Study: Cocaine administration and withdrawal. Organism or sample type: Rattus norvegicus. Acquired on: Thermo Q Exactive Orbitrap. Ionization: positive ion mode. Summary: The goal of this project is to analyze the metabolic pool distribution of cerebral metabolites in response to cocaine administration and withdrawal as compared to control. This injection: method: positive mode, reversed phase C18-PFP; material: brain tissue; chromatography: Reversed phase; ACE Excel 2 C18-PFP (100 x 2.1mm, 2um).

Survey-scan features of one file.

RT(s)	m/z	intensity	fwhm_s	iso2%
41	374.0	5.6e4	2	-
41	333.1	5.1e4	3	-
41	226.1	3.8e4	2	-
41	207.3	3.6e4	2	-
42	181.0	1.1e5	4	-
42	355.9	8.2e4	3	-
42	332.1	7.9e4	3	-
42	378.1	5.9e4	3	-
42	481.9	5.8e4	2	-
42	338.1	2.8e4	2	-
42	472.7	1.4e5	2	13
42	188.0	1.3e5	4	-
42	374.8	1.3e5	2	-
42	260.2	1.2e5	5	-
42	187.2	7.8e4	3	-
42	458.6	7.6e4	2	-
42	361.0	5.5e4	4	-
42	220.0	4.7e4	3	-
42	471.7	4.5e4	2	-
42	343.9	4.5e4	3	-
42	376.5	4.4e4	2	-
42	345.6	3.6e4	2	-
42	319.8	3.4e4	2	-
43	294.9	9.1e4	5	-
43	383.8	8.8e4	3	-
43	159.1	8.5e4	2	-
43	304.2	7.5e4	2	-
43	432.6	6.6e4	3	-
43	352.9	5.9e4	3	-
43	179.1	5.1e4	3	-
43	268.1	4.8e4	2	-
43	152.2	4.5e4	4	-
43	359.0	3.9e4	3	-
43	368.9	3.2e4	3	-
43	529.8	1.1e5	2	-
43	197.0	1.1e5	3	-
43	522.7	1.1e5	2	-
43	261.0	8.5e4	3	-
43	262.1	4.6e4	3	-
43	529.1	4.5e4	3	-
43	489.9	4.3e4	2	-
43	270.9	3.2e4	4	-
43	305.3	3.1e4	4	-
43	422.9	2.9e4	4	-
43	282.9	1.1e5	2	-
43	282.1	7.9e4	3	-
43	881.0	6.9e4	3	-
43	455.0	5.7e4	2	-
43	403.0	4.5e4	4	-
43	514.3	3.4e4	4	-
43	511.9	3.0e4	3	-
44	446.0	7.8e4	2	-
44	196.0	7.2e4	2	-
44	342.1	6.9e4	2	-
44	434.8	6.1e4	2	-
44	698.9	5.9e4	2	28
44	112.1	5.2e4	12	-
44	787.2	4.8e4	2	-
44	666.8	5.6e4	2	-
44	702.9	3.7e4	2	-
44	954.6	3.1e4	3	-
45	799.6	5.1e4	2	23
45	555.3	3.9e4	2	-
45	416.9	3.4e4	5	-
45	230.4	1.2e5	3	-
45	207.0	9.5e4	2	-
45	213.9	9.0e4	3	-
45	176.0	9.0e4	3	-
45	287.9	8.6e4	2	-
45	295.9	4.2e4	3	-
45	239.0	3.7e4	4	-
45	303.0	3.6e4	3	-
45	555.7	3.5e4	2	-
45	450.0	3.2e4	2	-
46	126.0	8.4e4	6	-
46	944.6	6.6e4	3	-
46	620.0	4.1e4	4	-
46	190.1	1.1e5	2	-
46	676.8	8.1e4	5	-
46	161.2	7.6e4	3	-
46	238.1	7.6e4	2	-
46	188.0	6.6e4	2	-
46	846.7	5.2e4	3	-
46	279.0	2.9e4	4	-
47	247.1	5.4e4	3	-
47	301.5	4.5e4	1	-
47	266.1	6.5e4	2	-
47	235.2	5.1e4	2	-
47	596.9	3.9e4	1	-
47	276.2	3.2e4	3	-
47	805.8	3.1e4	5	-
48	302.0	1.2e5	7	-
48	606.7	1.1e5	2	-
48	426.9	7.1e4	2	-
48	369.8	5.2e4	2	-
48	653.6	3.2e4	2	-
48	555.7	5.4e4	2	-
48	757.9	5.1e4	2	-
48	775.8	9.8e4	2	-
48	525.0	6.9e4	3	-
48	856.6	6.6e4	3	-
49	428.6	9.5e4	2	-
49	775.3	9.2e4	3	-
49	856.0	3.0e4	3	-
49	503.9	1.2e5	2	-
49	990.8	5.6e4	2	-
50	486.1	1.3e5	2	-
50	203.1	1.2e5	2	-
50	679.0	4.3e4	3	-
50	171.1	4.1e4	12	-
50	168.2	1.1e5	3	-
51	360.1	4.6e4	2	-
51	306.1	3.0e4	2	-
51	189.1	3.1e4	2	-
51	123.1	8.8e4	2	-
51	212.1	7.0e4	2	-
52	182.0	3.0e4	10	-
52	295.1	1.1e5	3	-
53	196.0	3.2e4	5	-
53	130.2	8.0e4	2	-
53	351.2	6.9e4	3	-
53	683.3	1.3e5	2	-
53	129.2	1.0e5	2	-
53	764.8	9.0e4	3	10
53	135.1	8.8e4	4	-
53	648.8	6.5e4	4	-
53	103.2	5.2e4	13	-
54	760.4	3.5e4	3	-
54	765.7	2.9e4	2	-
54	267.2	6.4e4	2	-
55	143.2	4.4e4	11	-
56	249.1	8.1e4	2	-
56	212.2	4.4e4	2	-
56	224.1	3.4e4	11	-
56	514.8	3.3e4	3	-
56	180.1	5.7e4	9	-
56	184.3	5.6e4	8	-
56	167.1	4.0e4	21	-
56	194.2	3.7e4	3	-
56	416.1	3.1e4	2	-
56	141.1	6.4e4	2	-
56	256.2	6.3e4	2	-
56	320.2	3.2e4	3	-
56	231.1	2.9e4	6	-
56	239.1	2.8e4	2	-
57	174.2	1.3e5	2	-
57	685.0	1.3e5	2	-
57	154.1	8.3e4	2	-
57	648.8	6.1e4	3	-
57	348.2	4.5e4	2	11
57	157.1	3.0e4	15	-
57	207.2	9.8e4	2	-
57	720.0	3.4e4	2	-
57	247.2	3.3e4	2	-
57	456.0	2.8e4	2	-
58	534.0	7.4e4	2	8
58	209.3	1.3e5	2	-
58	285.9	4.4e4	4	-
59	486.9	1.1e5	2	-
59	318.9	3.7e4	2	-
59	304.9	3.3e4	3	-
59	233.1	2.8e4	4	-
59	360.0	2.8e4	3	-
60	311.9	1.2e5	3	6
60	212.1	1.0e5	2	-
60	195.0	4.2e4	5	-
60	238.1	3.6e4	3	-
61	946.2	7.7e4	2	17
61	265.1	5.3e4	2	-
61	157.1	5.3e4	3	-
62	845.4	1.1e5	5	-
62	837.4	7.7e4	2	-
62	219.1	4.7e4	3	-
62	856.3	4.5e4	5	-
62	926.7	4.2e4	4	25
62	855.5	3.0e4	4	-
62	217.2	9.6e4	3	-
62	148.1	8.1e4	3	-
62	882.1	3.9e4	4	19
62	104.2	7.1e4	3	-
63	245.1	6.7e4	2	-
63	857.0	3.4e4	4	-
64	810.8	1.1e5	4	9
65	168.2	1.1e5	3	-
65	261.9	4.4e4	3	-
65	182.0	4.0e4	7	-
66	252.3	1.0e5	2	-
66	203.2	8.7e4	2	-
66	166.6	7.9e4	2	-
66	324.2	4.5e4	2	-
66	229.9	4.1e4	2	-
66	192.2	3.4e4	2	-
66	503.2	2.9e4	2	-
66	332.1	4.3e4	3	-
66	371.0	4.3e4	2	-
66	995.5	2.9e4	2	-
67	186.1	1.2e5	8	-
67	353.0	9.9e4	2	-
67	505.8	7.9e4	2	-
67	260.9	7.1e4	2	-
67	996.2	5.6e4	3	-
67	919.3	4.9e4	2	-
67	835.6	3.1e4	3	-
67	843.7	2.9e4	4	-
67	160.2	2.9e4	3	-
67	176.1	1.1e5	1	-
67	840.9	6.4e4	1	-
67	327.6	8.2e4	2	-
67	840.2	5.6e4	3	-
67	839.3	5.4e4	2	-
67	824.1	4.3e4	2	-
67	981.1	3.4e4	2	-
67	915.8	3.1e4	2	-
67	320.0	2.9e4	1	-
68	992.9	9.3e4	3	-
68	107.2	8.0e4	2	-
68	304.1	8.0e4	3	-
68	136.2	7.4e4	1	-
68	212.9	4.4e4	2	-
68	320.8	3.8e4	1	-
68	244.6	3.2e4	2	-
68	816.3	2.8e4	1	-
68	327.8	5.1e4	3	-
68	301.7	4.0e4	4	-
68	930.5	3.4e4	2	-
68	983.1	3.3e4	2	-
68	702.5	3.2e4	2	-
69	365.8	1.1e5	2	-
69	945.0	8.9e4	2	-
69	196.1	6.5e4	2	-
69	394.9	6.0e4	2	15
69	373.0	3.2e4	2	16
69	942.5	2.9e4	2	-
69	345.8	7.3e4	2	16
69	857.9	3.6e4	3	-
69	365.2	2.8e4	3	-
69	261.1	6.7e4	2	-
69	215.2	5.1e4	2	-
69	262.2	2.8e4	2	-
70	258.1	8.8e4	2	-
70	990.2	7.5e4	3	-
70	250.2	6.6e4	2	-
70	360.1	5.0e4	2	-
70	415.7	4.9e4	2	-
70	344.2	4.2e4	2	-
70	228.3	3.1e4	2	-
70	113.2	6.6e4	2	-
70	247.2	3.0e4	2	-
71	336.5	3.2e4	2	-
71	80.2	9.5e4	4	-
71	224.2	6.1e4	5	-
71	164.1	5.2e4	6	-
71	105.1	5.0e4	8	-
71	88.2	4.9e4	4	-
71	182.0	4.1e4	6	-
72	146.2	4.0e4	19	-
72	209.0	3.2e4	4	-
72	96.2	3.0e4	2	-
73	286.4	5.3e4	2	-
73	168.2	5.3e4	7	-
73	576.9	4.9e4	3	-
73	238.1	3.2e4	3	-
74	675.2	1.0e5	3	27
74	649.0	7.6e4	3	-
74	667.2	6.8e4	3	-
74	372.1	3.5e4	3	-
74	657.3	6.9e4	2	-
74	730.5	4.7e4	3	5
74	649.6	4.4e4	2	-
75	258.1	9.2e4	2	-
75	247.2	3.8e4	4	-
75	648.4	3.2e4	3	-
75	346.1	1.4e5	2	-
75	730.0	1.2e5	2	-
75	756.1	1.0e5	3	-
75	819.3	8.7e4	3	-
75	811.0	7.7e4	3	-
75	738.3	6.8e4	3	-
75	811.6	6.1e4	3	-
75	972.9	4.8e4	6	-
75	406.2	3.1e4	3	-
75	144.2	3.1e4	8	-
75	846.6	3.0e4	3	-
75	986.9	2.9e4	2	-
76	837.7	7.7e4	3	-
76	892.7	3.8e4	3	-
76	991.1	1.1e5	4	-
76	360.2	7.4e4	2	-
76	977.7	5.1e4	2	-
76	892.1	4.9e4	4	-
76	999.7	3.9e4	2	-
77	478.3	1.2e5	2	4
77	985.6	9.8e4	2	-
77	999.2	5.8e4	2	-
77	977.0	5.4e4	2	-
77	904.9	4.2e4	2	-
77	895.9	3.3e4	1	-
77	358.4	4.3e4	3	-
77	205.2	5.0e4	2	-
77	177.2	4.3e4	2	-
77	129.2	4.1e4	12	-
77	220.1	3.7e4	8	-
78	192.2	4.1e4	2	-
78	208.2	3.2e4	2	-
78	348.0	8.4e4	2	-
78	368.9	5.8e4	2	-
78	352.5	5.0e4	2	-
78	369.8	4.7e4	2	-
78	376.1	4.2e4	2	-
78	254.6	3.7e4	2	-
78	284.7	3.0e4	1	-
79	353.0	1.3e5	3	-
79	235.2	2.8e4	2	-
79	442.2	7.6e4	4	26
79	148.1	6.4e4	3	-
80	193.1	8.1e4	3	-
80	213.1	4.1e4	12	-
80	382.4	3.7e4	2	-
80	282.2	3.0e4	3	-
80	487.9	1.0e5	2	-
80	262.0	6.2e4	2	-
80	157.2	6.0e4	2	-
80	83.0	4.6e4	6	-
80	189.2	3.7e4	4	-
80	401.3	3.6e4	2	-
80	476.5	3.3e4	2	-
80	385.1	3.2e4	2	-
80	674.7	8.0e4	2	-
80	240.2	6.9e4	1	-
81	425.0	9.7e4	1	-
81	366.9	8.3e4	2	-
81	330.0	4.5e4	2	-
81	614.5	3.9e4	2	-
81	363.0	4.0e4	2	-
81	402.1	3.5e4	2	-
81	421.2	3.1e4	2	-
82	206.3	8.0e4	2	-
82	278.1	9.6e4	2	-
82	400.0	9.1e4	2	-
82	344.1	5.8e4	3	-
82	203.1	3.3e4	3	-
82	361.1	1.3e5	2	-
82	387.1	1.2e5	2	-
82	220.6	1.1e5	2	-
82	255.5	1.1e5	2	-
82	256.1	2.9e4	3	-
83	293.6	7.6e4	2	-
83	439.8	7.4e4	2	-
83	510.0	3.8e4	2	-
83	549.2	2.8e4	2	-
83	383.1	9.0e4	2	-
83	370.2	5.3e4	2	-
83	101.2	4.5e4	18	-
83	408.1	3.2e4	3	-
83	180.1	8.2e4	5	-
83	364.1	5.0e4	5	-
83	369.7	4.7e4	3	-
83	236.1	4.0e4	2	-
83	353.1	3.9e4	2	-
83	322.8	3.8e4	1	-
83	253.1	3.5e4	2	-
83	141.2	3.4e4	2	-
83	287.2	3.0e4	3	-
84	364.9	1.0e5	3	-
84	198.1	8.6e4	3	-
84	150.2	6.1e4	3	-
84	258.1	5.3e4	2	-
84	226.2	4.7e4	2	-
84	218.1	4.3e4	3	-
84	311.1	3.4e4	3	-
84	357.1	1.2e5	2	-
84	333.1	3.4e4	4	-
84	485.7	3.3e4	3	-
84	444.0	3.1e4	2	-
84	388.1	3.0e4	2	-
84	201.1	2.8e4	28	-
85	230.3	3.9e4	2	-
85	260.2	4.9e4	2	-
85	430.2	4.6e4	2	-
86	259.1	6.0e4	2	-
86	208.1	5.4e4	2	-
86	339.1	4.1e4	2	-
86	175.2	1.2e5	2	-
86	210.9	5.1e4	2	-
86	190.2	4.7e4	2	-
86	209.9	2.9e4	7	-
86	405.2	2.9e4	3	-
86	219.1	2.8e4	5	-
87	343.0	6.7e4	2	-
87	176.2	4.9e4	2	-
87	359.9	4.2e4	2	-
87	149.1	3.3e4	6	-
87	346.1	3.1e4	5	-
87	406.8	1.2e5	2	-
87	341.7	1.0e5	1	-
87	446.1	6.2e4	2	-
87	280.1	5.1e4	4	-
87	245.1	4.8e4	3	-
87	220.1	3.8e4	7	-
87	83.0	3.4e4	2	-
